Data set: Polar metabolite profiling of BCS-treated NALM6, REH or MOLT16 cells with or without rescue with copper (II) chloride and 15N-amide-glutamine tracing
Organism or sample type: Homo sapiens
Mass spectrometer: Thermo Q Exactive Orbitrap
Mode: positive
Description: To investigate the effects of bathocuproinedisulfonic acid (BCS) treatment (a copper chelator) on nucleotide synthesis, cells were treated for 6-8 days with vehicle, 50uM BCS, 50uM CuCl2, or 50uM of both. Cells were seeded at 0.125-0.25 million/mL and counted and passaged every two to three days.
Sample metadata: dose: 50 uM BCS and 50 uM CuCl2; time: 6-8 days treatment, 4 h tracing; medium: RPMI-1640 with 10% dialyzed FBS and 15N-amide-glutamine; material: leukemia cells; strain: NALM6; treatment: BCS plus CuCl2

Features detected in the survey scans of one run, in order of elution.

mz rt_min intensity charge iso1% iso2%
345.041 8.55 1.9e5 - - -
314.083 8.55 1.8e5 - - -
468.042 8.55 1.8e5 - - -
419.004 8.55 1.8e5 - - -
343.042 8.55 1.3e5 - - -
354.101 8.55 1.3e5 - - -
382.077 8.55 1.2e5 - - -
273.057 8.55 1.0e5 - - -
361.075 8.55 7.9e4 - - -
338.340 8.55 7.5e4 - - -
485.013 8.55 7.5e4 - - -
464.083 8.58 6.1e5 1 19 -
150.076 8.58 4.6e5 - - -
291.068 8.58 2.9e5 - - -
231.097 8.58 2.2e5 - - -
142.050 8.58 2.1e5 - - -
414.049 8.58 2.1e5 - - -
463.087 8.58 1.9e5 - - -
401.068 8.58 1.9e5 - - -
276.070 8.58 1.9e5 - - -
387.032 8.58 1.6e5 - - -
407.080 8.58 1.5e5 - - -
386.048 8.58 1.4e5 - - -
447.056 8.58 1.4e5 - - -
301.035 8.58 1.3e5 - - -
357.059 8.58 1.3e5 - - -
357.022 8.58 1.2e5 - - -
352.067 8.58 1.1e5 - - -
294.081 8.58 1.0e5 - - -
346.056 8.58 9.4e4 - - -
264.070 8.58 9.3e4 - - -
244.042 8.58 8.1e4 - - -
215.036 8.58 8.1e4 - - -
284.294 8.58 7.3e4 - - -
274.053 8.58 5.9e4 - - -
369.021 8.60 5.2e5 1 13 -
238.092 8.60 3.9e5 - - -
208.082 8.60 3.0e5 - - -
347.040 8.60 2.7e5 - - -
401.213 8.60 1.7e5 - - -
233.026 8.60 1.7e5 - - -
176.056 8.60 1.7e5 - - -
363.071 8.60 1.5e5 - - -
236.076 8.60 1.3e5 - - -
335.076 8.60 1.3e5 - - -
368.025 8.60 1.2e5 - - -
158.045 8.60 1.0e5 - - -
167.034 8.60 1.0e5 - - -
258.060 8.60 9.7e4 - - -
275.087 8.60 9.6e4 - - -
346.044 8.60 9.1e4 - - -
186.040 8.60 7.6e4 - - -
352.086 8.60 7.3e4 - - -
363.052 8.60 7.3e4 - - -
201.040 8.60 7.2e4 - - -
308.096 8.60 6.9e4 - - -
377.068 8.60 6.9e4 - - -
413.052 8.60 6.0e4 - - -
277.052 8.60 5.9e4 - - -
146.045 8.63 6.0e5 - - -
364.067 8.63 5.3e5 1 16 -
98.071 8.63 4.3e5 - - -
165.087 8.63 3.8e5 - - -
184.024 8.63 3.5e5 - - -
157.013 8.63 2.8e5 - - -
189.985 8.63 2.6e5 - - -
144.029 8.63 2.6e5 - - -
239.139 8.63 2.2e5 - - -
342.101 8.63 2.1e5 - - -
129.018 8.63 2.0e5 - - -
154.050 8.63 1.7e5 - - -
218.066 8.63 1.7e5 - - -
79.229 8.63 1.6e5 - - -
139.003 8.63 1.6e5 - - -
191.103 8.63 1.5e5 - - -
207.061 8.63 1.5e5 - - -
118.050 8.63 1.2e5 - - -
145.050 8.63 1.1e5 - - -
185.045 8.63 8.2e4 - - -
384.996 8.63 7.8e4 - - -
153.091 8.63 7.6e4 - - -
406.132 8.63 7.5e4 - - -
182.045 8.63 6.8e4 - - -
155.034 8.63 5.3e4 - - -
152.034 8.63 5.3e4 - - -
444.055 8.65 5.5e5 - - -
319.062 8.65 5.3e5 - - -
275.075 8.65 5.1e5 - - -
342.042 8.65 4.9e5 - - -
347.057 8.65 4.9e5 - - -
448.049 8.65 4.8e5 - - -
106.086 8.65 4.8e5 - - -
707.071 8.65 4.3e5 - - -
177.044 8.65 4.3e5 - - -
499.056 8.65 4.0e5 - - -
174.998 8.65 4.0e5 - - -
285.046 8.65 4.0e5 - - -
179.041 8.65 4.0e5 - - -
220.081 8.65 3.7e5 - - -
274.091 8.65 3.5e5 - - -
